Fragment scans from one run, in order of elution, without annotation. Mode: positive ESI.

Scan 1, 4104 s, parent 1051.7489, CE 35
326.2203|82
365.3008|86
492.4934|166
737.0884|38
778.3660|71
888.5789|204
899.8671|30
961.9236|479
1006.8965|102
1008.2881|182
1022.7188|884
1023.8922|30
1030.0120|1000

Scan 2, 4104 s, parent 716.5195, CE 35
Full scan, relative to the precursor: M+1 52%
430.4816|27
497.0336|45
522.1519|25
542.0630|60
569.1170|29
573.6858|39
574.4946|117
575.5535|1000
614.0726|43
615.1356|35
639.8430|27
650.5214|22
680.1674|39
683.5925|190
684.2065|41
698.7554|34
699.6188|39
706.8812|28

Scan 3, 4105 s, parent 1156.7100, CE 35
422.1395|324
455.4488|113
583.4659|155
636.9216|113
682.2157|125
830.7465|655
840.4731|125
988.8926|236
1007.4869|324
1020.8113|177
1085.4441|163
1095.7476|370
1110.3667|63
1112.4052|673
1129.1987|1000
1135.2446|145
1138.7842|507

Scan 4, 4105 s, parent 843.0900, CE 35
354.3627|249
450.4120|196
538.7423|222
544.3620|228
568.3207|518
578.2741|217
578.9148|1000
583.5894|196
596.6644|108
610.9012|237
614.7092|412
654.2230|228
675.0692|420
699.0879|241
806.4003|177
824.3524|687
825.3943|306
833.6463|314

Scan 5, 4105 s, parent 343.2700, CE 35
325.2576|1000

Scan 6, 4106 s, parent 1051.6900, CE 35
695.7152|178
779.3776|144
835.3270|88
1033.6757|1000

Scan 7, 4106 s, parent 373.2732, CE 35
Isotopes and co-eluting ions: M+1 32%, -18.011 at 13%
319.2922|38
337.3057|96
355.3593|1000

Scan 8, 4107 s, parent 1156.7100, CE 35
566.3856|780
979.6123|491
1004.7419|950
1080.0643|389
1126.1538|919
1147.5510|1000

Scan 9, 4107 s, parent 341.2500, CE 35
247.2505|28
295.3000|22
305.2722|34
323.2272|1000

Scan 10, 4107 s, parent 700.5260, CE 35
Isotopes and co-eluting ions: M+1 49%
325.3392|70
337.3365|265
338.3402|130
364.4149|1000
365.4119|466
433.1981|45
553.0252|20
564.9393|37
578.9999|77
609.5325|31
610.3618|43
640.1828|20
641.8058|38
657.0328|37
682.9869|47
683.7159|108
684.7549|34

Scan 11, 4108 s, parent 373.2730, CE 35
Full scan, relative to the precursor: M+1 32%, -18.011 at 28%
319.2150|29
337.3416|70
355.2884|1000

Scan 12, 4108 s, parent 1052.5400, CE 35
443.1403|36
471.2989|70
491.5192|97
524.2958|56
542.1471|46
552.3373|57
570.2832|103
701.6409|36
735.3207|1000
740.3004|32
788.3204|152
806.3557|170
859.5643|64
864.1907|48
887.4159|587
892.5370|42
901.0973|29
1034.5717|55

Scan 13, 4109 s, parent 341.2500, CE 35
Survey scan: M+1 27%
154.9226|39
161.0490|26
169.1700|35
235.0844|22
253.0280|48
294.0372|114
313.2952|59
323.2965|1000

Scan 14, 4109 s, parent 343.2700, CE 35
307.1725|39
314.0124|32
325.2632|1000

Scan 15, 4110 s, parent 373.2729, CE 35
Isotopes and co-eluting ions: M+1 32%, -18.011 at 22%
319.3657|30
337.3391|92
355.3140|1000

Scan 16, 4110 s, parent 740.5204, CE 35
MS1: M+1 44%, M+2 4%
599.6490|272
600.5870|1000
655.0662|32

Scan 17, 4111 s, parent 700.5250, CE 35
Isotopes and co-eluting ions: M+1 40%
337.3775|149
364.3911|1000
594.3073|24
675.1318|35
682.5248|166

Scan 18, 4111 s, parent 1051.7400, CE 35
347.1754|331
478.3548|627
490.4772|236
695.2557|1000
735.5328|177
787.2792|979
789.7698|439
799.5092|222
934.9229|544
936.1088|795
1005.4818|802
1007.7456|674
1008.4900|854
1015.4020|194
1032.9136|501
1035.7300|363
1041.8325|654

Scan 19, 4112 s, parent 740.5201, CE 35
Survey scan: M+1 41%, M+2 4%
599.5714|1000
731.3797|23

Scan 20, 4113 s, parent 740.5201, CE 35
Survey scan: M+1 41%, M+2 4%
599.7553|270
600.6565|1000
653.9020|21
694.6240|31

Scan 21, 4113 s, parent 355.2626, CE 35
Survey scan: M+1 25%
145.0968|79
159.0619|58
199.1252|81
209.1203|85
213.1664|224
227.2076|292
241.2530|269
245.1860|169
255.2862|142
259.1972|97
261.2942|77
263.2533|64
273.2113|70
295.3224|101
313.3039|86
313.9786|66
319.2931|556
337.2408|1000

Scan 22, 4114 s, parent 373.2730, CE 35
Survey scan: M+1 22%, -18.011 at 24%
338.3660|95
355.3247|169
356.3604|1000

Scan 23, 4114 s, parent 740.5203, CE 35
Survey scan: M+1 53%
599.5046|1000

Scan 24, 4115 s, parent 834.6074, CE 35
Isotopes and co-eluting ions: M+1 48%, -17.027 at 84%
355.1919|274
360.9515|437
386.1363|278
584.5113|338
590.9418|187
598.7268|308
645.4848|1000
649.7074|297
668.5779|206
675.5110|175
676.8985|676
693.7921|357
727.7841|277
751.9942|773
770.9316|583
778.1342|206
791.5666|662
817.3349|412

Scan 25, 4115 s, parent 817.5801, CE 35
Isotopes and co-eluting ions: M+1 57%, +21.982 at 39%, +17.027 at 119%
268.2249|38
355.3787|470
373.2977|1000
391.1605|51
458.4144|25
585.0587|22
613.4997|24
639.6956|32
678.9513|40
694.8223|30
703.3091|52
717.2897|29
781.4400|149
799.3173|706
799.9650|28

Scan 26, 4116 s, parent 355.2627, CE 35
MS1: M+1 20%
159.1057|48
199.2078|108
201.1911|48
209.2365|99
213.2378|183
215.2419|63
221.1040|57
227.1742|276
241.2326|224
245.2013|142
247.2504|70
259.1770|113
261.2586|60
273.2907|113
295.3226|93
299.3660|48
313.6820|123
337.3427|1000

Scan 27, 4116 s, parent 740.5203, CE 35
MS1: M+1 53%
527.4897|31
600.0411|836
600.8015|1000
643.8215|33

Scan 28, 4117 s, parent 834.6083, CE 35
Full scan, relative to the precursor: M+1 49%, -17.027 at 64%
252.0648|79
474.3605|495
532.0787|87
585.5550|251
601.4093|195
649.5791|259
661.9896|161
689.3393|374
703.2197|130
750.7585|231
759.2486|291
774.3159|133
789.4014|524
816.0577|1000
817.6799|209

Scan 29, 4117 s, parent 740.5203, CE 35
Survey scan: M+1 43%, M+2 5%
599.6125|1000

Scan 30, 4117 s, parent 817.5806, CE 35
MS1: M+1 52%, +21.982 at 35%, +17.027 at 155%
337.4095|46
355.3030|536
373.2330|1000
391.0723|39
511.6085|23
603.2477|29
667.3373|20
757.4763|31
763.3544|47
780.7189|26
781.3259|343
798.7987|218
799.4460|870

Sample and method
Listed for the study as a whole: food metagenome, blank sample
Mass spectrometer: LTQ-FT (Thermo Fisher Scientific)
Sample: organism: food metagenome; food: Cheeses (processed)
Title: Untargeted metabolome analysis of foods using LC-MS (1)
